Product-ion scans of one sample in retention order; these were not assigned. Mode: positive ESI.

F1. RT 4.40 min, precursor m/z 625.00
91.0544, 7 | 112.1124, 46
114.0916, 22 | 147.0804, 9
166.1230, 27 | 184.1335, 54
202.1441, 9 | 210.1500, 8
263.2122, 13 | 284.2223, 23
301.0710, 24 | 347.2039, 100
348.2083, 17 | 361.1833, 9
421.2410, 29 | 422.2482, 7
435.2207, 9 | 449.3096, 12
463.1240, 10 | 547.2208, 7
549.2017, 9 | 569.3141, 59
570.3166, 15 | 583.2925, 14
585.2880, 10 | 598.4176, 15
620.3987, 41 | 621.4014, 14

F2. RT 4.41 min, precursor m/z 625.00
91.0545, 7 | 107.0491, 6
112.1122, 39 | 114.0916, 22
128.0639, 6 | 147.0805, 9
166.1229, 20 | 184.1332, 38
202.1445, 6 | 263.2116, 12
284.2220, 15 | 301.0711, 19
320.2223, 6 | 347.2040, 100
348.2082, 17 | 361.1830, 9
421.2409, 26 | 422.2469, 6
435.2197, 8 | 449.3101, 10
451.2517, 6 | 463.1236, 8
547.2215, 7 | 549.2014, 10
569.3126, 16 | 598.4177, 8
620.3987, 19 | 621.4023, 6

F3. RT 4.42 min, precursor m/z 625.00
91.0545, 6 | 107.0497, 6
112.1124, 36 | 114.0915, 20
128.0633, 5 | 147.0806, 10
166.1229, 11 | 175.1086, 6
177.0987, 5 | 184.1332, 22
263.2118, 13 | 284.2224, 8
301.0712, 17 | 320.2219, 6
347.2040, 100 | 348.2076, 17
361.1835, 8 | 421.2409, 26
422.2455, 6 | 435.2195, 8
449.3090, 10 | 451.2503, 7
463.1236, 7 | 547.2216, 5
549.2011, 8 | 569.3102, 5
607.3667, 5 | 620.3983, 9

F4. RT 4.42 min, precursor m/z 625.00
91.0546, 5 | 107.0498, 5
112.1123, 35 | 114.0918, 18
128.0637, 5 | 147.0805, 8
166.1227, 5 | 175.1087, 7
177.0984, 4 | 181.1339, 6
184.1333, 11 | 227.1758, 4
241.1222, 5 | 263.2122, 15
273.1676, 6 | 301.0711, 17
320.2226, 6 | 347.2041, 100
348.2083, 17 | 361.1837, 9
421.2408, 26 | 422.2452, 5
435.2204, 8 | 449.3096, 16
451.2513, 8 | 463.1237, 7
549.2011, 4 | 607.3675, 6

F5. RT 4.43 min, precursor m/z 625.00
112.1124, 35 | 114.0918, 19
128.0642, 4 | 135.0817, 4
147.0807, 6 | 175.1095, 6
177.0989, 4 | 181.1334, 8
184.1333, 5 | 227.1760, 5
241.1231, 6 | 263.2121, 21
264.2147, 4 | 273.1674, 7
301.0712, 18 | 320.2222, 5
347.2044, 100 | 348.2081, 16
361.1841, 10 | 421.2409, 25
422.2454, 5 | 427.3281, 5
435.2210, 11 | 449.3097, 24
450.3118, 6 | 451.2511, 11
463.1234, 7 | 607.3672, 6

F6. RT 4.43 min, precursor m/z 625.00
100.1122, 4 | 112.1124, 36
114.0918, 19 | 128.0647, 4
175.1083, 4 | 177.0986, 4
181.1336, 10 | 227.1755, 6
241.1235, 5 | 263.2120, 27
264.2117, 5 | 273.1675, 9
287.1480, 5 | 301.0709, 20
347.2041, 100 | 348.2081, 17
361.1837, 10 | 421.2409, 22
422.2456, 5 | 427.3269, 6
435.2201, 12 | 449.3096, 30
450.3123, 7 | 451.2505, 14
463.1238, 9 | 465.2684, 4
535.3469, 4 | 607.3676, 6

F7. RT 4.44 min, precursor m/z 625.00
100.1123, 5 | 112.1123, 37
114.0918, 18 | 120.0811, 5
128.0648, 4 | 177.0992, 4
181.1335, 10 | 227.1765, 7
263.2121, 27 | 264.2132, 5
273.1677, 9 | 287.1475, 5
301.0711, 32 | 302.0746, 5
307.2381, 7 | 347.2041, 100
348.2083, 18 | 361.1830, 9
421.2409, 19 | 422.2441, 5
427.3282, 6 | 435.2208, 12
449.3100, 29 | 450.3121, 7
451.2502, 13 | 463.1234, 14
465.2691, 5 | 607.3669, 7

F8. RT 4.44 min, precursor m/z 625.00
112.1124, 38 | 114.0916, 17
172.0854, 4 | 177.0991, 4
181.1338, 7 | 207.0664, 4
225.1596, 5 | 227.1758, 6
263.2122, 19 | 273.1673, 8
286.0483, 5 | 287.1470, 6
301.0710, 48 | 302.0753, 8
307.2384, 10 | 347.2044, 100
348.2089, 17 | 361.1842, 10
421.2414, 17 | 435.2209, 10
449.3096, 22 | 450.3123, 5
451.2506, 9 | 463.1239, 20
464.1280, 4 | 535.3460, 4
563.2176, 6 | 607.3670, 7

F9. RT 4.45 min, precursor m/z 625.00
112.1124, 41 | 114.0918, 17
128.0641, 6 | 172.0865, 6
177.0988, 5 | 198.0668, 6
202.1590, 6 | 225.1599, 7
263.2123, 12 | 273.1678, 6
286.0480, 6 | 287.1470, 7
301.0712, 58 | 302.0743, 9
307.2381, 15 | 335.1101, 6
347.2041, 100 | 348.2084, 18
361.1837, 12 | 421.2410, 17
435.2201, 8 | 449.3094, 16
450.2138, 5 | 463.1235, 24
464.1270, 5 | 535.3456, 6
563.2165, 9 | 607.3676, 6

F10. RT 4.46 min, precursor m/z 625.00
112.1124, 46 | 114.0916, 18
115.0544, 6 | 128.0634, 8
135.0807, 6 | 172.0871, 7
177.0982, 6 | 198.0673, 7
202.1592, 10 | 225.1601, 8
263.2118, 6 | 273.1677, 7
287.1471, 10 | 301.0708, 51
302.0753, 8 | 307.2382, 19
335.1105, 7 | 347.2041, 100
348.2086, 19 | 361.1844, 14
421.2415, 19 | 435.2215, 7
449.3091, 12 | 450.2137, 6
463.1240, 22 | 535.3473, 8
563.2167, 11 | 607.3682, 6

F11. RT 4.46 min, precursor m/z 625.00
112.1123, 51 | 114.0916, 19
115.0544, 7 | 120.0801, 7
128.0632, 9 | 135.0810, 8
143.0817, 6 | 172.0859, 7
198.0668, 6 | 202.1584, 14
207.0661, 6 | 225.1596, 9
265.1146, 7 | 273.1673, 10
287.1472, 12 | 301.0707, 35
307.2382, 22 | 335.1101, 8
347.2038, 100 | 348.2080, 18
361.1837, 16 | 421.2403, 18
435.2203, 7 | 449.3088, 11
450.2106, 7 | 463.1231, 13
535.3463, 8 | 563.2156, 10

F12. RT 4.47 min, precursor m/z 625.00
112.1123, 52 | 114.0915, 22
115.0541, 7 | 120.0802, 7
128.0630, 10 | 130.0641, 8
135.0809, 11 | 143.0809, 7
177.0980, 6 | 202.1590, 13
207.0669, 7 | 225.1597, 11
273.1672, 16 | 287.1469, 12
301.0707, 17 | 307.2380, 27
335.1105, 10 | 347.2039, 100
348.2079, 18 | 361.1841, 15
421.2404, 16 | 435.2215, 7
449.3094, 16 | 450.2121, 7
463.1239, 7 | 535.3469, 7
563.2158, 9 | 569.2789, 6

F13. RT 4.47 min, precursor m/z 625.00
112.1124, 60 | 114.0916, 27
115.0543, 8 | 120.0809, 7
125.0710, 8 | 128.0630, 11
130.0642, 12 | 135.0808, 14
143.0817, 11 | 177.0979, 7
202.1591, 11 | 208.1339, 8
210.1508, 7 | 225.1601, 19
273.1673, 26 | 287.1468, 12
301.0711, 8 | 307.2382, 45
308.2401, 9 | 335.1102, 13
347.2041, 100 | 348.2082, 19
361.1833, 14 | 421.2401, 15
449.3086, 22 | 450.2131, 7
563.2162, 9 | 569.2784, 7

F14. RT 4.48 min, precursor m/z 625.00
112.1124, 65 | 114.0917, 29
115.0542, 9 | 125.0711, 12
128.0626, 13 | 130.0653, 16
135.0810, 18 | 143.0818, 16
149.0235, 8 | 177.0985, 8
207.0667, 8 | 208.1340, 8
210.1500, 7 | 225.1600, 26
273.1676, 36 | 287.1472, 11
307.2381, 65 | 308.2406, 14
335.1104, 18 | 347.2041, 100
348.2077, 19 | 361.1834, 13
421.2407, 14 | 449.3093, 22
450.2127, 8 | 563.2168, 12
569.2786, 8 | 613.3381, 9

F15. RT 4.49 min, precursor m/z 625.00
112.1124, 61 | 114.0919, 27
115.0545, 9 | 125.0711, 12
128.0627, 15 | 130.0655, 19
135.0810, 18 | 143.0821, 16
149.0241, 9 | 171.0811, 9
177.0981, 8 | 208.1331, 8
210.1502, 8 | 225.1602, 28
273.1674, 45 | 287.1477, 9
307.2383, 68 | 308.2408, 14
335.1109, 24 | 347.2041, 100
348.2083, 20 | 361.1838, 13
421.2406, 16 | 449.3089, 15
563.2168, 18 | 588.4097, 9
613.3401, 32 | 614.3425, 10

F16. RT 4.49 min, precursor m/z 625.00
112.1124, 70 | 114.0916, 27
115.0541, 12 | 125.0708, 10
127.0538, 10 | 128.0622, 24
130.0653, 27 | 135.0807, 18
143.0818, 14 | 152.0626, 11
171.0808, 13 | 210.1504, 10
225.1602, 24 | 273.1679, 57
287.1474, 10 | 307.2387, 59
308.2409, 13 | 335.1105, 28
347.2040, 100 | 348.2083, 23
361.1841, 13 | 421.2411, 25
435.2206, 12 | 449.3090, 10
563.2166, 23 | 588.4092, 14
613.3403, 93 | 614.3436, 25

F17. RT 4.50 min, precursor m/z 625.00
103.0545, 5 | 112.1125, 38
114.0918, 15 | 115.0544, 8
127.0541, 6 | 128.0624, 14
130.0654, 16 | 135.0808, 7
152.0630, 7 | 171.0807, 8
177.1009, 6 | 208.1336, 5
210.1513, 5 | 225.1599, 7
273.1676, 34 | 287.1476, 6
307.2382, 17 | 335.1105, 11
347.2043, 49 | 348.2088, 10
361.1841, 6 | 421.2412, 14
435.2196, 7 | 563.2160, 9
588.4095, 12 | 613.3406, 100
614.3442, 27 | 615.3464, 6

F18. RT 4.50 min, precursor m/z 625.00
112.1124, 27 | 114.0916, 11
115.0541, 5 | 127.0549, 4
128.0618, 9 | 130.0651, 9
133.0865, 5 | 135.0809, 4
152.0628, 5 | 171.0803, 5
177.1031, 5 | 208.1338, 4
210.1509, 4 | 273.1676, 24
287.1466, 4 | 307.2380, 5
335.1102, 5 | 347.2042, 29
348.2094, 6 | 421.2412, 9
435.2213, 4 | 563.2164, 4
566.4269, 4 | 588.4102, 11
591.3565, 4 | 613.3404, 100
614.3444, 28 | 615.3458, 6

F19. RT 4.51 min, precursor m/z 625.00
112.1124, 23 | 114.0917, 9
115.0541, 4 | 128.0625, 6
130.0656, 5 | 133.0862, 5
135.0814, 4 | 171.0816, 3
177.1043, 4 | 208.1344, 3
210.1506, 3 | 273.1677, 20
274.1712, 3 | 287.1493, 4
323.2337, 3 | 335.1113, 3
347.2044, 20 | 348.2066, 4
405.2103, 3 | 421.2409, 7
435.2205, 3 | 566.4266, 3
588.4092, 8 | 591.3588, 4
613.3402, 100 | 613.5908, 3
614.3441, 28 | 615.3459, 7

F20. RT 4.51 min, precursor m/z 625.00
112.1123, 21 | 114.0918, 8
115.0536, 3 | 128.0645, 4
133.0860, 5 | 135.0810, 4
177.1041, 5 | 205.0966, 3
208.1333, 3 | 210.1506, 3
241.1539, 3 | 273.1678, 19
274.1716, 3 | 287.1487, 3
323.2339, 3 | 347.2043, 14
348.2086, 2 | 405.2107, 3
421.2407, 6 | 577.2324, 3
588.4099, 5 | 591.3588, 4
607.3681, 3 | 608.3812, 3
613.3405, 100 | 613.5908, 3
614.3445, 28 | 615.3460, 7

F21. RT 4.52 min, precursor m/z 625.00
112.1124, 18 | 114.0919, 7
115.0533, 2 | 120.0812, 2
128.0641, 2 | 133.0854, 5
135.0808, 3 | 177.1055, 4
205.0974, 3 | 208.1336, 3
210.1495, 2 | 273.1678, 18
274.1717, 3 | 279.2066, 2
323.2329, 2 | 347.2042, 8
405.2092, 3 | 421.2422, 3
577.2319, 2 | 588.4096, 3
591.3588, 4 | 596.3062, 2
607.3670, 3 | 608.3820, 3
613.3407, 100 | 613.5911, 3
614.3445, 27 | 615.3457, 6

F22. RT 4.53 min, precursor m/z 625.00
89.0598, 2 | 112.1125, 12
114.0918, 6 | 133.0862, 5
135.0814, 3 | 177.1074, 4
205.0975, 3 | 273.1679, 13
274.1717, 2 | 335.1110, 2
347.2049, 5 | 591.3595, 4
608.3843, 3 | 613.3409, 100
613.5912, 4 | 614.3447, 28
615.3471, 7

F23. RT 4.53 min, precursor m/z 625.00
89.0598, 2 | 112.1124, 10
114.0918, 5 | 133.0857, 6
135.0813, 2 | 177.1084, 4
205.0976, 3 | 273.1678, 10
347.2041, 4 | 591.3586, 5
608.3845, 3 | 613.3408, 100
614.3430, 26 | 615.3481, 6

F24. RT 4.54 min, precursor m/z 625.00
89.0599, 2 | 112.1124, 8
114.0917, 4 | 133.0854, 5
135.0807, 2 | 177.1088, 3
190.0748, 2 | 205.0973, 4
273.1678, 6 | 347.2039, 3
449.3093, 2 | 591.3591, 4
608.3856, 2 | 613.3409, 100
614.3438, 25 | 615.3480, 5

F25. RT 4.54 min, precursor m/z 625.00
89.0599, 2 | 100.1125, 2
112.1125, 16 | 114.0917, 9
120.0809, 2 | 133.0849, 6
135.0809, 5 | 149.0241, 2
163.1227, 2 | 177.1055, 4
190.0744, 5 | 205.0975, 9
207.0662, 2 | 208.1338, 2
210.1498, 3 | 273.1678, 9
287.1732, 3 | 335.1116, 2
347.2043, 3 | 405.2102, 3
449.3092, 7 | 577.2328, 3
591.3588, 5 | 608.3846, 3
613.3407, 100 | 613.5911, 3
614.3444, 27 | 615.3462, 7

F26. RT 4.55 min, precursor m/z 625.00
100.1127, 4 | 112.1125, 34
114.0917, 20 | 120.0807, 5
128.0651, 4 | 133.0825, 8
135.0808, 12 | 149.0242, 5
163.1224, 6 | 177.1027, 7
190.0742, 10 | 205.0971, 19
207.0668, 4 | 208.1335, 5
210.1492, 7 | 263.2117, 5
273.1677, 13 | 287.1758, 5
319.2393, 5 | 337.2111, 5
405.2101, 6 | 449.3099, 19
450.3125, 5 | 577.2325, 7
591.3590, 4 | 613.3404, 100
614.3439, 28 | 615.3458, 7

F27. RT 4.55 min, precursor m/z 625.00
100.1126, 12 | 112.1126, 88
114.0919, 60 | 120.0808, 16
135.0809, 32 | 149.0243, 12
163.1234, 19 | 177.0989, 11
190.0747, 16 | 205.0970, 33
207.0667, 11 | 208.1334, 13
210.1498, 19 | 263.2122, 15
273.1679, 27 | 319.2383, 14
335.2338, 11 | 337.2112, 16
391.2306, 10 | 404.2645, 13
405.2102, 15 | 449.3102, 53
450.3124, 14 | 465.2679, 11
577.2327, 18 | 579.2112, 12
613.3414, 100 | 614.3436, 27

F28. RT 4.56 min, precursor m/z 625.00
100.1127, 15 | 112.1125, 100
114.0918, 71 | 120.0809, 19
135.0809, 30 | 149.0240, 14
163.1225, 24 | 177.0997, 13
190.1230, 12 | 205.0956, 18
207.0661, 13 | 208.1343, 15
210.1494, 22 | 263.2126, 20
273.1680, 33 | 319.2387, 15
335.2323, 16 | 337.2103, 25
391.2302, 25 | 404.2643, 17
405.2108, 17 | 449.3100, 72
450.3106, 16 | 465.2689, 18
570.2914, 19 | 577.2319, 15
579.2128, 12 | 613.3406, 36

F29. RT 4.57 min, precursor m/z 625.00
100.1124, 15 | 112.1123, 100
114.0916, 66 | 120.0806, 23
128.0654, 12 | 135.0805, 21
149.0239, 16 | 163.1228, 24
177.0990, 14 | 190.1225, 12
207.0669, 13 | 208.1334, 14
210.1489, 22 | 228.1597, 12
263.2117, 20 | 273.1673, 37
335.2332, 14 | 337.2108, 23
391.2299, 40 | 404.2635, 12
405.2101, 16 | 410.3008, 13
427.3275, 11 | 448.2199, 11
449.3096, 94 | 450.3114, 23
465.2689, 22 | 570.2903, 35

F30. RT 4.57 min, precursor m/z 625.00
100.1126, 13 | 112.1125, 81
114.0918, 50 | 120.0810, 23
128.0660, 10 | 135.0811, 15
149.0239, 13 | 163.1228, 23
177.0954, 14 | 207.0662, 11
208.1333, 10 | 210.1492, 22
221.0930, 11 | 228.1601, 11
263.2123, 20 | 273.1675, 32
337.2104, 13 | 391.2298, 46
405.2098, 13 | 410.3013, 13
427.3277, 13 | 448.2183, 13
449.3098, 100 | 450.3123, 25
465.2686, 22 | 570.2909, 41
571.2933, 12 | 621.3835, 13

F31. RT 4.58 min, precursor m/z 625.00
100.1121, 11 | 112.1125, 74
114.0917, 39 | 120.0807, 23
135.0811, 12 | 149.0240, 10
163.1228, 31 | 177.0925, 18
207.0665, 10 | 210.1492, 22
221.0925, 14 | 228.1592, 10
263.2122, 28 | 273.1675, 28
391.2303, 64 | 392.2341, 12
405.2091, 12 | 410.3005, 13
427.3282, 13 | 448.2183, 16
449.3097, 100 | 450.3120, 24
465.2688, 22 | 570.2907, 51
571.2941, 15 | 588.4100, 15
599.4043, 11 | 621.3828, 18

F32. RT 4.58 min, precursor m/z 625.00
100.1121, 14 | 112.1124, 97
114.0917, 45 | 120.0810, 27
128.0645, 13 | 135.0809, 15
163.1229, 42 | 172.1328, 13
177.0918, 30 | 210.1497, 25
221.0926, 21 | 228.1603, 13
263.2126, 38 | 273.1678, 26
316.1758, 16 | 391.2304, 96
392.2345, 18 | 405.2101, 14
410.3021, 13 | 448.2187, 32
449.3098, 100 | 450.3121, 25
465.2681, 31 | 570.2913, 100
571.2944, 28 | 588.4097, 30
599.4044, 14 | 621.3839, 31

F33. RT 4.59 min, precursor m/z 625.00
100.1126, 9 | 112.1123, 65
114.0916, 29 | 120.0810, 13
135.0804, 9 | 163.1229, 25
172.1329, 12 | 177.0896, 22
210.1496, 13 | 221.0923, 11
263.2120, 22 | 273.1671, 10
316.1754, 15 | 391.2301, 66
392.2332, 13 | 405.2094, 9
448.2176, 31 | 449.3094, 41
450.3121, 10 | 465.2675, 21
566.4271, 11 | 570.2906, 100
571.2940, 29 | 588.4091, 31
589.4116, 10 | 593.2268, 12
599.4041, 9 | 621.3824, 18

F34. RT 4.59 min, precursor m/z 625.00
100.1125, 7 | 112.1124, 59
114.0917, 22 | 120.0811, 9
123.0909, 8 | 128.0642, 8
135.0804, 9 | 163.1227, 13
172.1327, 11 | 177.0896, 26
210.1495, 10 | 263.2127, 13
316.1757, 15 | 391.2304, 62
392.2339, 12 | 405.2091, 8
438.2471, 7 | 448.2173, 28
449.3091, 18 | 465.2668, 21
495.2783, 8 | 566.4279, 14
570.2911, 100 | 571.2942, 30
588.4094, 39 | 589.4120, 12
593.2266, 13 | 621.3825, 13

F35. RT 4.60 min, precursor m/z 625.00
100.1121, 10 | 112.1124, 75
114.0916, 30 | 120.0809, 10
121.0293, 11 | 123.0911, 13
128.0640, 13 | 135.0806, 16
163.1223, 10 | 172.1330, 13
177.0888, 49 | 210.1489, 13
316.1760, 16 | 391.2303, 86
392.2343, 18 | 405.2106, 11
448.2192, 31 | 449.3093, 10
465.2676, 32 | 479.2463, 12
495.2776, 14 | 566.4278, 23
570.2911, 100 | 571.2941, 29
588.4095, 60 | 589.4125, 20
593.2272, 16 | 621.3829, 16

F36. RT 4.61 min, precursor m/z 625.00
100.1125, 11 | 112.1123, 76
114.0917, 31 | 120.0813, 9
121.0290, 12 | 123.0910, 18
128.0634, 13 | 135.0808, 18
177.0886, 53 | 210.1494, 13
214.0869, 10 | 316.1756, 11
376.2121, 11 | 391.2304, 100
392.2331, 18 | 405.2094, 13
413.1271, 10 | 448.2174, 19
465.2672, 36 | 479.2471, 15
495.2778, 19 | 566.4268, 22
570.2910, 56 | 571.2939, 17
588.4091, 61 | 589.4124, 19
593.2277, 14 | 621.3831, 19

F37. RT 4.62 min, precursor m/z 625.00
100.1123, 8 | 112.1126, 51
114.0915, 21 | 121.0295, 8
123.0911, 15 | 128.0638, 11
135.0809, 11 | 149.0236, 8
177.0895, 22 | 200.0712, 13
210.1488, 10 | 256.1098, 8
350.2399, 8 | 391.2302, 100
392.2340, 19 | 405.2094, 10
413.1273, 9 | 465.2672, 24
479.2463, 13 | 495.2772, 20
566.4266, 14 | 570.2900, 9
588.4091, 37 | 589.4120, 12
593.2260, 7 | 599.4017, 9
621.3830, 23 | 622.3855, 7

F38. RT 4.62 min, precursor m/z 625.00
100.1119, 6 | 112.1122, 43
114.0917, 18 | 121.0291, 6
123.0909, 10 | 128.0639, 9
135.0810, 8 | 149.0236, 9
156.0810, 6 | 177.0915, 13
200.0713, 20 | 210.1493, 8
256.1100, 7 | 391.2300, 100
392.2338, 18 | 405.2092, 9
413.1267, 6 | 438.2482, 7
465.2667, 18 | 479.2460, 15
495.2771, 15 | 566.4270, 13
588.4086, 36 | 589.4128, 11
593.2254, 8 | 599.4017, 10
621.3830, 27 | 622.3862, 8

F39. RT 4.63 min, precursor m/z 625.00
100.1125, 6 | 112.1123, 44
114.0915, 17 | 115.0539, 5
121.0296, 8 | 123.0906, 6
128.0636, 10 | 135.0804, 6
149.0236, 12 | 156.0810, 7
177.0949, 8 | 200.0712, 27
210.1490, 7 | 316.1755, 5
391.2302, 100 | 392.2334, 18
405.2095, 9 | 438.2483, 10
465.2665, 15 | 479.2465, 15
495.2780, 9 | 566.4279, 11
588.4092, 34 | 589.4119, 11
593.2266, 12 | 599.4018, 10
621.3830, 27 | 622.3874, 8

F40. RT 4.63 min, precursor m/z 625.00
112.1123, 46 | 114.0916, 18
115.0546, 6 | 121.0290, 10
127.0530, 7 | 128.0636, 12
149.0239, 14 | 154.0659, 6
156.0808, 8 | 171.0810, 8
189.0920, 8 | 200.0709, 36
210.1485, 8 | 316.1763, 7
317.1918, 8 | 391.2300, 100
392.2336, 18 | 405.2097, 11
438.2480, 16 | 465.2661, 18
479.2463, 13 | 566.4268, 10
588.4084, 31 | 589.4130, 9
593.2261, 11 | 599.4005, 9
621.3822, 28 | 622.3856, 9

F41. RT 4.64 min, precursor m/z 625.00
112.1124, 47 | 114.0914, 16
115.0544, 8 | 121.0290, 12
127.0528, 8 | 128.0629, 13
149.0237, 14 | 152.0628, 7
156.0809, 7 | 171.0807, 9
189.0920, 9 | 200.0711, 36
210.1496, 7 | 316.1750, 7
317.1928, 12 | 391.2302, 100
392.2340, 18 | 405.2098, 10
438.2487, 20 | 465.2669, 17
479.2466, 9 | 566.4272, 7
588.4088, 24 | 589.4120, 8
593.2269, 7 | 599.4012, 9
621.3829, 31 | 622.3854, 10

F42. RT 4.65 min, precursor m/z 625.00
112.1125, 46 | 114.0920, 20
115.0544, 8 | 121.0289, 13
127.0537, 8 | 128.0627, 15
149.0238, 17 | 152.0623, 8
154.0661, 7 | 156.0809, 7
171.0808, 10 | 189.0913, 10
200.0712, 37 | 210.1491, 8
316.1765, 7 | 317.1936, 18
391.2303, 100 | 392.2335, 18
405.2097, 11 | 438.2491, 19
465.2670, 17 | 479.2484, 7
566.4274, 7 | 588.4090, 24
589.4116, 7 | 599.4009, 11
621.3828, 38 | 622.3863, 12

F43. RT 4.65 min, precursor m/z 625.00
112.1123, 46 | 114.0918, 20
115.0542, 8 | 121.0291, 12
127.0533, 8 | 128.0628, 14
133.0868, 8 | 149.0236, 21
154.0658, 8 | 156.0806, 8
171.0804, 9 | 177.1029, 9
189.0913, 8 | 200.0712, 45
210.1492, 10 | 305.0996, 8
317.1938, 29 | 391.2302, 100
392.2345, 19 | 405.2097, 10
438.2494, 12 | 465.2675, 14
566.4273, 8 | 588.4091, 26
589.4130, 8 | 599.4021, 14
621.3830, 41 | 622.3863, 14

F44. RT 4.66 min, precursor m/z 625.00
112.1124, 46 | 114.0916, 22
115.0544, 8 | 121.0291, 9
127.0539, 8 | 128.0628, 13
133.0866, 10 | 149.0237, 29
154.0657, 11 | 156.0811, 10
177.1024, 9 | 200.0708, 62
201.0745, 9 | 210.1494, 11
282.1491, 7 | 305.0995, 9
317.1937, 41 | 391.2301, 100
392.2340, 19 | 405.2092, 11
465.2671, 13 | 566.4275, 11
588.4090, 37 | 589.4117, 12
599.4011, 15 | 607.2416, 7
621.3831, 41 | 622.3860, 14

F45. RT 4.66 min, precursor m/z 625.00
112.1124, 50 | 114.0918, 23
127.0540, 7 | 128.0631, 12
133.0865, 16 | 149.0238, 34
154.0656, 13 | 156.0811, 13
175.0871, 8 | 177.1059, 12
200.0710, 77 | 201.0747, 11
207.0662, 7 | 210.1486, 12
282.1488, 8 | 305.1000, 11
317.1935, 54 | 318.1975, 9
391.2298, 100 | 392.2337, 20
405.2100, 12 | 465.2665, 14
566.4266, 15 | 588.4088, 44
589.4117, 13 | 599.4018, 16
621.3824, 36 | 622.3859, 11

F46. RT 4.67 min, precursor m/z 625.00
89.0602, 10 | 112.1124, 57
114.0916, 27 | 128.0630, 10
133.0863, 25 | 149.0235, 33
154.0657, 12 | 156.0805, 11
177.1077, 16 | 200.0710, 75
201.0746, 11 | 207.0660, 8
210.1486, 14 | 282.1497, 9
305.0999, 9 | 317.1935, 72
318.1974, 12 | 391.2301, 100
392.2339, 20 | 405.2094, 13
465.2668, 19 | 562.3929, 8
566.4261, 15 | 588.4086, 45
589.4124, 14 | 599.4011, 16
621.3831, 37 | 622.3847, 11

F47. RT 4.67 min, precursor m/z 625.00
89.0597, 11 | 100.1125, 9
112.1123, 63 | 114.0918, 29
128.0642, 10 | 133.0863, 29
149.0237, 27 | 156.0806, 10
177.1072, 19 | 200.0709, 53
207.0659, 9 | 210.1494, 15
214.1231, 10 | 317.1934, 83
318.1971, 13 | 331.1732, 11
391.2301, 100 | 392.2336, 19
405.2093, 15 | 465.2667, 22
479.2467, 9 | 562.3937, 10
566.4271, 13 | 588.4083, 33
589.4120, 11 | 599.4005, 17
621.3826, 42 | 622.3855, 14

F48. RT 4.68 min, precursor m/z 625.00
89.0597, 9 | 100.1120, 8
112.1123, 63 | 114.0916, 31
128.0653, 9 | 133.0861, 21
149.0235, 23 | 177.1058, 20
199.0998, 8 | 200.0709, 30
207.0666, 8 | 210.1485, 14
214.1233, 16 | 296.1995, 11
317.1935, 95 | 318.1971, 14
331.1729, 16 | 391.2300, 100
392.2333, 18 | 405.2100, 14
465.2662, 21 | 479.2460, 11
562.3935, 15 | 588.4080, 22
599.4007, 19 | 607.2433, 10
621.3828, 47 | 622.3860, 15

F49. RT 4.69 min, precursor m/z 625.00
100.1123, 8 | 112.1123, 63
114.0915, 33 | 120.0808, 8
128.0652, 9 | 133.0863, 12
149.0232, 20 | 177.1035, 18
199.0993, 8 | 200.0710, 13
210.1494, 13 | 214.1234, 23
296.2003, 13 | 317.1933, 100
318.1967, 16 | 331.1726, 20
391.2302, 89 | 392.2332, 17
405.2097, 14 | 465.2661, 21
479.2472, 10 | 562.3928, 23
563.3944, 8 | 588.4079, 9
599.4005, 16 | 607.2417, 10
621.3821, 40 | 622.3857, 13

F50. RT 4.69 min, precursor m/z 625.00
100.1131, 7 | 112.1123, 57
114.0917, 29 | 120.0807, 7
146.0604, 8 | 149.0235, 20
156.0811, 7 | 177.1018, 15
199.0993, 10 | 207.0668, 7
210.1492, 11 | 214.1232, 24
296.2014, 13 | 317.1937, 100
318.1967, 15 | 331.1730, 24
391.2303, 67 | 392.2331, 13
405.2097, 11 | 465.2669, 20
479.2475, 10 | 540.4117, 9
562.3934, 31 | 563.3942, 11
599.4012, 10 | 607.2438, 8
621.3826, 27 | 622.3871, 8

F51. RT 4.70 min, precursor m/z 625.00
100.1125, 6 | 112.1121, 53
114.0914, 26 | 120.0807, 7
128.0644, 6 | 146.0605, 8
149.0234, 21 | 156.0805, 7
177.1013, 15 | 199.0987, 10
207.0658, 6 | 210.1493, 9
214.1228, 24 | 228.1601, 6
296.2008, 15 | 305.1007, 7
317.1934, 100 | 318.1977, 16
331.1728, 26 | 391.2301, 56
392.2328, 11 | 405.2090, 10
465.2664, 22 | 479.2456, 8
540.4127, 10 | 562.3925, 31
563.3952, 9 | 621.3824, 13

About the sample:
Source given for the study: cover crops
Setting: hydroponic
Material: root exudate
Method: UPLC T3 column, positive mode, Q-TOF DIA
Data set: CoverCrop RootExudates LCMS/MS DIA
Accession: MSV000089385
